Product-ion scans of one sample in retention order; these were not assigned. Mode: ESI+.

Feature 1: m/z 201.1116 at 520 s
m/e	I(rel)
101.0677	4
111.1022	27
129.0218	96
147.0607	6
153.0618	3
155.0314	14
165.1021	3
169.0398	6
171.0383	6
173.1060	4
183.1215	100

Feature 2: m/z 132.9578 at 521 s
m/e	I(rel)
87.1204	23
88.0914	10
89.0132	100
89.9796	5
101.0251	59
115.1447	5

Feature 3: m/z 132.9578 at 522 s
m/e	I(rel)
86.0737	18
87.0839	24
88.0562	9
88.9627	100
90.0589	3
91.1093	3
101.0167	65
115.1314	7
119.0667	2

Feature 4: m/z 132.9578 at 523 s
m/e	I(rel)
86.1168	22
87.0782	23
87.9936	8
88.9767	100
90.0314	5
91.1278	2
97.0782	2
101.0147	64
105.0746	15
115.0245	4

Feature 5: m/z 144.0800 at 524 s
m/e	I(rel)
84.1115	64
85.0979	8
88.1241	8
100.0604	3
101.0577	25
102.1045	8
109.0546	6
113.0567	6
114.9864	16
116.1557	26
117.1273	44
126.1266	47
127.0504	100
128.1225	12
136.9690	13

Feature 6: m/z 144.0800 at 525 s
m/e	I(rel)
70.0335	8
70.9546	3
85.1149	7
99.1344	20
101.0325	23
108.1061	7
109.1223	3
112.1542	100
113.0306	7
114.0381	4
115.0826	15
127.0764	55
128.8634	3

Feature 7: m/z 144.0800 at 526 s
m/e	I(rel)
84.0090	29
99.1219	17
99.9024	5
101.1079	24
102.0426	5
103.0600	2
109.0752	5
112.1401	59
114.0248	3
115.0344	16
116.1509	17
126.1212	25
127.1692	100
130.1670	5
140.8525	10

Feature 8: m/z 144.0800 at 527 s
m/e	I(rel)
86.1198	7
98.1112	36
99.0996	37
100.1204	6
101.1275	15
112.1171	63
113.1164	3
117.1134	69
127.1366	100
128.1173	10
129.1704	6

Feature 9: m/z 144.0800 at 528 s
m/e	I(rel)
72.0186	13
84.1032	16
96.9725	4
98.0668	35
99.9495	3
100.9694	6
101.9997	6
111.1344	15
112.1461	73
112.8420	2
115.0314	12
117.1326	78
118.1132	8
124.0945	6
127.1110	100

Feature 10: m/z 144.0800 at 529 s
m/e	I(rel)
58.0501	4
70.0661	10
88.1145	15
98.9153	11
100.0241	13
101.1311	10
102.1004	3
112.1115	28
116.1532	47
117.1548	100
126.1269	20
127.0692	93

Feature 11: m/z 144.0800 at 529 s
m/e	I(rel)
84.0730	32
84.9746	5
99.0975	44
101.0368	9
111.0414	39
113.0383	4
117.1141	100
122.1545	13
127.0956	85

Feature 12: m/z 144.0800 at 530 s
m/e	I(rel)
57.0827	11
60.0884	7
85.0833	15
88.0143	6
99.0396	39
109.1139	10
111.1284	51
112.1424	53
113.0082	6
115.1166	12
116.1465	12
117.0750	100
126.0999	29
127.1215	64
127.9650	3

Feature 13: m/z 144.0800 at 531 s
m/e	I(rel)
73.0820	7
84.0702	11
85.0265	3
100.1117	4
100.9799	25
102.0070	6
109.0994	4
116.1447	6
117.0491	41
126.0603	4
127.0233	100
128.0902	7
141.1503	8

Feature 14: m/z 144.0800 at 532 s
m/e	I(rel)
71.0157	4
85.1085	5
93.0918	11
99.0966	43
99.9157	18
100.9461	5
109.0749	9
111.0646	9
114.8761	4
117.0625	79
126.0328	26
127.0679	100

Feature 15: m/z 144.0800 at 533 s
m/e	I(rel)
85.0664	5
99.0646	16
101.0378	10
102.1203	25
109.0046	4
111.1436	18
115.0415	4
116.1568	54
117.1175	100

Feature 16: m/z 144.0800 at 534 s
m/e	I(rel)
85.0648	16
99.0944	31
101.1181	11
112.0996	99
113.0994	6
114.9122	2
118.1111	4
126.1246	24
127.1630	100

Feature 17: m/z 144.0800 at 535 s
m/e	I(rel)
81.1065	3
99.1056	51
99.9932	4
101.1024	13
102.0884	12
103.1050	16
111.1380	18
112.1353	87
115.0653	12
117.0863	39
126.0707	48
127.1110	100
128.0783	5
131.1539	3
141.0297	3

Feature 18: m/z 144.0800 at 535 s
m/e	I(rel)
70.0989	3
74.1053	4
91.1130	3
99.0906	15
100.0793	9
101.0836	13
103.1085	4
109.1239	8
111.1354	8
112.1543	75
113.0527	4
117.1010	30
127.0601	100

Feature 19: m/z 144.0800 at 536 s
m/e	I(rel)
87.9870	4
91.0976	2
99.0344	22
101.1039	15
102.1403	14
112.1531	72
113.1118	4
115.0980	5
116.1517	19
117.0729	23
126.0971	13
127.1080	100

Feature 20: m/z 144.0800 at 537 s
m/e	I(rel)
71.0852	4
72.0982	11
85.0351	14
98.0382	25
99.0042	31
101.0584	31
102.0812	7
109.0730	2
113.0837	8
116.1266	13
117.1103	30
126.1224	36
127.0654	100

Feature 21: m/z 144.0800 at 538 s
m/e	I(rel)
57.0853	3
81.0900	3
84.0969	28
84.9943	4
99.0484	50
101.0270	9
101.9739	8
113.0499	4
115.0754	5
117.1087	26
118.0239	3
126.0994	33
127.0416	100
128.0436	2
129.1611	2
130.0984	3

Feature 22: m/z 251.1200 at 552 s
m/e	I(rel)
175.1367	2
191.0952	5
194.1875	2
205.1207	10
206.2035	3
207.1344	6
209.0889	4
219.0461	22
223.0420	100
224.0432	3
233.1770	12

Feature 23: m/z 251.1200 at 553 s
m/e	I(rel)
191.0048	6
204.9175	7
207.0633	5
208.9928	3
218.9806	19
222.9889	100
233.1180	10
237.0938	3

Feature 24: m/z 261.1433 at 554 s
m/e	I(rel)
132.1220	100
198.1084	7
243.1736	9
244.1740	28

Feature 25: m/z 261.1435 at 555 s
m/e	I(rel)
132.1077	100
198.0691	7
243.1679	10
244.1646	27

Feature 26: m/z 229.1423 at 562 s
m/e	I(rel)
83.1186	4
111.0406	8
129.1019	42
141.1320	5
147.0558	42
183.1707	2
185.1119	2
193.0956	10
197.0696	7
201.0344	4
211.1517	100

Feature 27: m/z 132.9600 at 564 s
m/e	I(rel)
86.0784	7
87.1151	12
88.9997	100
90.0526	4
101.0321	48
105.1037	13

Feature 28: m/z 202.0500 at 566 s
m/e	I(rel)
105.0881	3
111.1211	5
112.1134	11
128.1504	5
129.0881	17
130.1280	100
134.0873	4
142.1750	19
146.1849	4
156.1280	96
157.1439	3
158.1199	12
159.1294	5
160.1318	4
170.1543	14
172.0520	18
173.0894	3
174.0851	12
183.1423	5
184.1474	84
185.0924	3
187.1605	5

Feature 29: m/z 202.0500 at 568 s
m/e	I(rel)
98.1344	35
105.0238	4
112.1269	5
113.0900	7
122.0802	5
130.1172	93
132.1750	7
138.1786	5
145.1758	4
147.1435	5
148.1232	4
156.1134	80
157.1336	5
158.1408	14
159.0904	6
160.1990	7
166.1356	13
170.0785	13
171.9587	16
174.1001	14
184.1268	100
185.0942	9

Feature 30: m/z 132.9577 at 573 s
m/e	I(rel)
87.0518	13
87.9995	6
88.9398	100
90.0622	4
101.0047	72
105.0899	21
115.0231	4
119.0957	3

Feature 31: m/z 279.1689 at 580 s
m/e	I(rel)
120.1207	10
149.0608	8
166.1035	100
205.0596	8
233.1917	21
261.2349	7

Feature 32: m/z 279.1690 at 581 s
m/e	I(rel)
120.1225	9
149.0510	7
166.1067	100
205.0537	8
233.1847	19
261.1914	8

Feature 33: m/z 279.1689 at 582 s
m/e	I(rel)
120.1540	9
149.0569	7
166.1146	100
205.0536	9
233.2134	19
261.1969	7

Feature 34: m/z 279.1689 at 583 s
m/e	I(rel)
120.1549	8
149.0979	9
166.1241	100
205.0660	11
233.2180	19
251.2282	2
261.2100	9

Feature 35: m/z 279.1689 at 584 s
m/e	I(rel)
120.1278	10
149.0445	10
166.0960	100
205.0259	10
233.1688	21
261.2189	8

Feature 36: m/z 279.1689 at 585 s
m/e	I(rel)
149.0818	11
166.1428	100
201.1316	2
205.0854	12
233.2440	18
261.2137	9

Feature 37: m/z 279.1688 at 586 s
m/e	I(rel)
120.1232	9
149.0484	11
166.0901	100
201.0180	2
205.0832	14
233.2133	21
261.2004	8

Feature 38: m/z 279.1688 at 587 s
m/e	I(rel)
120.1409	7
149.0863	11
166.1203	100
205.0495	13
233.2220	18
251.2393	2
261.2013	9

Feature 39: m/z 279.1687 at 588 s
m/e	I(rel)
120.1310	8
149.0543	12
166.0929	100
201.0378	3
205.0096	15
233.1481	19
251.1526	2
261.1959	9

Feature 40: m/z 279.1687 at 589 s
m/e	I(rel)
120.1343	7
149.0409	15
166.0828	100
201.0417	3
205.0043	16
233.1512	18
261.1808	9

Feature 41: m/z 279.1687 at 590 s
m/e	I(rel)
120.1242	7
149.0356	18
166.0836	100
201.0493	4
205.0156	19
223.0954	2
233.1819	19
247.0117	2
251.1716	2
261.1793	10

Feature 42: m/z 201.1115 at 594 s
m/e	I(rel)
101.1332	4
111.1056	31
129.0731	93
147.0916	7
155.1306	6
157.0865	3
165.0833	3
169.1197	10
171.0116	3
173.0744	7
183.1044	100
184.1113	2

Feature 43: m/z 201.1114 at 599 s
m/e	I(rel)
101.0902	4
111.0907	25
129.0671	85
147.0903	8
155.1267	6
157.0626	3
159.1627	9
169.0522	11
171.1003	3
173.0713	12
183.1001	100
184.1135	2

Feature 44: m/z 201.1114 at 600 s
m/e	I(rel)
101.1071	5
111.0634	31
129.0602	97
145.1037	2
147.0845	7
155.0700	9
157.0908	5
159.0752	9
165.1231	2
168.9701	12
171.0296	4
173.0245	12
183.0842	100
184.0535	3

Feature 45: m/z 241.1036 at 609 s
m/e	I(rel)
152.0392	5
179.0671	19
180.0661	59
181.0527	48
185.0699	13
193.1291	9
194.0881	43
195.0391	33
197.0460	18
198.1640	8
199.0712	6
209.0957	80
211.1190	9
212.1899	8
213.0390	28
221.0276	9
222.1079	58
223.1136	100
224.2311	9
225.1117	7
226.1305	9
227.1601	6

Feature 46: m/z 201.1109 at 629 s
m/e	I(rel)
101.1162	2
111.0896	24
129.0925	79
155.1360	2
157.0910	2
159.1316	4
165.1093	2
169.1055	5
173.0989	6
174.1162	2
183.1490	100

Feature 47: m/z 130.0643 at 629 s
m/e	I(rel)
69.0948	5
84.0733	100
85.0547	7
86.0282	6
87.0949	26
98.0926	12
99.0575	2
102.1378	28
103.0167	2

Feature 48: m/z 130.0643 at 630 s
m/e	I(rel)
81.1034	2
84.0731	100
85.1100	13
86.0730	13
86.9381	30
98.1131	14
99.0553	12
127.0890	3

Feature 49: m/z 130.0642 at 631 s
m/e	I(rel)
74.1005	46
84.0837	100
86.1151	9
87.1056	36
88.1256	5
95.1139	3
97.0095	2
116.1455	12

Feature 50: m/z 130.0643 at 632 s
m/e	I(rel)
58.0784	5
84.0805	100
86.0952	7
87.0471	32
97.0678	8
98.0623	4
101.0028	3
103.0651	9

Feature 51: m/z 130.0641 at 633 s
m/e	I(rel)
60.0876	6
74.1046	16
84.0954	100
85.1052	9
87.0731	23
115.1184	5

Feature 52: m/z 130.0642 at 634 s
m/e	I(rel)
81.0027	3
84.0502	100
85.1213	9
85.9622	11
87.0377	12
99.0670	3
102.1180	49
113.1339	11

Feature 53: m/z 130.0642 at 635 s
m/e	I(rel)
74.0938	33
84.0583	100
85.0847	28
86.1222	26
87.0810	39
91.0775	6
92.0732	5
101.1327	6
103.0866	14
112.1222	31

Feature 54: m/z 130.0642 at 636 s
m/e	I(rel)
57.0717	3
74.0959	17
84.0676	100
84.8668	6
86.1093	20
87.0584	35
98.1357	8
99.0739	9
99.9384	2
102.8876	7
113.0728	5

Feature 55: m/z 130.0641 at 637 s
m/e	I(rel)
74.0521	7
84.0728	100
87.0408	39
89.1105	6
98.0745	10
99.0022	16
102.1356	58
103.1121	4
113.1433	7
115.0702	4

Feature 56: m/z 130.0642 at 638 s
m/e	I(rel)
87.0877	100
95.0887	4
99.0669	19
100.0939	3
112.1513	70
121.0035	8

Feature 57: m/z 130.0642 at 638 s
m/e	I(rel)
56.0030	7
85.1088	36
87.1138	100
99.0245	10
101.0313	15
112.0874	8
118.0703	9

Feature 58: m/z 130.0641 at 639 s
m/e	I(rel)
58.0672	16
85.0589	12
87.0781	100
98.1296	35
99.1141	41
103.0577	4
111.1252	4

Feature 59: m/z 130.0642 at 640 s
m/e	I(rel)
70.0692	8
84.0790	100
85.0806	5
87.0814	34
88.0984	11
99.1098	4
101.0880	4
103.0933	2
115.9919	2

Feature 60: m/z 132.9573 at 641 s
m/e	I(rel)
89.0011	89
90.0155	3
91.1243	5
101.0232	73
103.0939	2
105.0986	100
106.0760	3
119.0784	2

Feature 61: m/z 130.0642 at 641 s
m/e	I(rel)
67.9306	7
70.0520	7
71.0835	7
87.0351	85
88.0817	28
99.0363	11
101.9966	100
120.8725	5

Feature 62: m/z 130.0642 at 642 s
m/e	I(rel)
56.0347	4
84.0999	100
86.0958	14
87.0814	39
97.1158	2
101.0626	10
103.1398	4

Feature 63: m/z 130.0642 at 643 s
m/e	I(rel)
58.0285	5
72.0512	3
76.0157	2
84.0863	100
85.0499	9
86.1193	13
87.0453	57
91.0774	6
99.1032	13
103.0419	2
114.1173	5
127.0078	3

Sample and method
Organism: Homo sapiens
MS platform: LTQ Orbitrap Velos (Thermo Scientific)
Study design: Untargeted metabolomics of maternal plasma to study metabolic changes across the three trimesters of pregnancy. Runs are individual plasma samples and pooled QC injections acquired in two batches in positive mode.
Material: maternal plasma
Dataset: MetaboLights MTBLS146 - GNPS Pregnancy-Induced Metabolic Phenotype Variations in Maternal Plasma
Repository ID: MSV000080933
